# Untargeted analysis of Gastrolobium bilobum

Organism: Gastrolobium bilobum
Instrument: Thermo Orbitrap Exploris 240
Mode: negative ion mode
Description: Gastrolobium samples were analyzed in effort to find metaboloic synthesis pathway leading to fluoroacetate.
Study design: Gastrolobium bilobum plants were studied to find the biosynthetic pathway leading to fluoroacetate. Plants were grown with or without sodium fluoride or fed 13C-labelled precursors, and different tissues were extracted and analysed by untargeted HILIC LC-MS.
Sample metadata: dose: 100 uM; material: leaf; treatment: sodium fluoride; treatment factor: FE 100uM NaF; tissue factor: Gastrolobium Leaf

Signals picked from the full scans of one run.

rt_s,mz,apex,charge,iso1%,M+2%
125,469.1175,3.0e5,-,-,-
125,523.0892,2.8e5,-,-,-
125,355.1246,2.1e5,-,-,-
125,472.0924,5.9e4,-,-,-
125,418.1202,4.5e5,1,16,-
125,547.1880,2.1e5,1,21,-
125,68.0016,1.2e5,-,-,-
125,160.0615,1.0e5,-,-,-
125,204.0855,7.6e4,-,-,-
125,391.1014,7.5e4,-,-,-
126,248.9603,2.3e5,-,-,-
126,367.9064,1.5e5,-,-,-
126,316.9477,9.7e4,-,-,-
126,258.9159,9.1e4,-,-,-
126,394.8909,8.6e4,-,-,-
126,129.9758,7.9e4,-,-,-
126,259.0435,5.1e5,1,12,-
126,132.8679,4.8e5,-,-,-
126,134.8652,3.5e5,-,-,-
126,326.9033,1.2e5,-,-,-
126,180.9731,1.2e5,-,-,-
126,68.9959,9.3e4,-,-,-
126,197.9633,9.0e4,-,-,-
126,277.0541,6.4e4,-,-,-
126,384.9352,6.3e4,-,-,-
126,523.1880,5.1e4,-,-,-
126,376.1098,6.3e5,1,12,8
126,505.1775,5.4e5,1,22,-
126,313.1140,5.1e5,1,12,-
126,427.1070,4.8e5,1,17,-
126,349.0908,2.7e5,-,-,-
126,136.8631,1.7e5,-,-,-
126,405.1016,1.6e5,-,-,-
126,463.1669,1.3e5,-,-,-
126,327.0309,1.2e5,-,-,-
126,351.0879,9.7e4,-,-,-
126,449.1520,6.3e4,-,-,-
126,349.0755,1.1e5,-,-,-
126,250.0182,6.1e4,-,-,-
126,281.0878,6.2e5,1,11,-
126,225.0615,2.4e5,-,-,-
126,273.9786,1.2e5,-,-,-
126,215.0327,8.4e4,-,-,-
126,213.0493,5.7e5,1,13,-
126,230.0394,2.2e5,-,-,-
126,459.1835,1.5e5,-,-,-
126,203.1036,1.3e5,-,-,-
126,318.9798,8.1e4,-,-,-
126,331.9955,3.2e5,-,-,-
126,281.0367,2.4e5,-,-,-
126,359.1070,1.2e5,-,-,-
126,381.1007,9.8e4,-,-,-
126,487.1782,6.1e4,-,-,-
127,275.0966,1.8e5,-,-,-
127,285.9901,1.4e5,-,-,-
127,272.0865,1.4e5,-,-,-
127,287.1089,9.0e4,-,-,-
127,321.0909,1.8e5,-,-,-
127,318.0808,1.2e5,-,-,-
127,335.0622,5.5e4,-,-,-
127,163.0612,3.8e5,-,-,-
127,106.0417,3.6e5,-,-,-
127,341.1089,2.1e5,-,-,-
127,246.9700,1.6e5,-,-,-
127,446.1518,1.3e5,-,-,-
127,189.0130,1.3e5,-,-,-
127,243.0200,1.3e5,-,-,-
127,418.1570,8.9e4,-,-,-
127,311.0075,8.1e4,-,-,-
127,296.0624,5.4e4,-,-,-
127,234.0700,5.7e5,1,21,-
127,237.0800,4.9e5,-,-,-
127,135.0299,4.7e5,-,-,-
127,245.9671,2.9e5,-,-,-
127,172.0227,2.7e5,-,-,-
127,291.0415,2.5e5,-,-,-
127,293.9789,2.3e5,-,-,-
127,288.0312,1.9e5,-,-,-
127,449.1620,1.7e5,-,-,-
127,248.9732,1.7e5,-,-,-
127,290.9688,1.6e5,-,-,-
127,231.0599,1.4e5,-,-,-
127,173.0261,1.2e5,-,-,-
127,421.1668,1.2e5,-,-,-
127,313.0305,9.0e4,-,-,-
127,207.0511,8.4e4,-,-,-
127,299.0725,7.4e4,-,-,-
127,219.0511,5.8e4,-,-,-
127,236.0774,5.0e5,-,-,-
127,353.0160,1.6e5,-,-,-
127,116.9285,1.4e5,-,-,-
127,68.9959,9.6e4,-,-,-
127,312.0127,9.3e4,-,-,-
127,356.0260,8.9e4,-,-,-
127,254.0517,6.1e5,-,-,-
127,243.0346,4.5e5,-,-,-
127,129.0194,3.9e5,-,-,-
127,311.0221,3.1e5,-,-,-
127,237.0618,2.7e5,-,-,-
127,173.0091,2.3e5,-,-,-
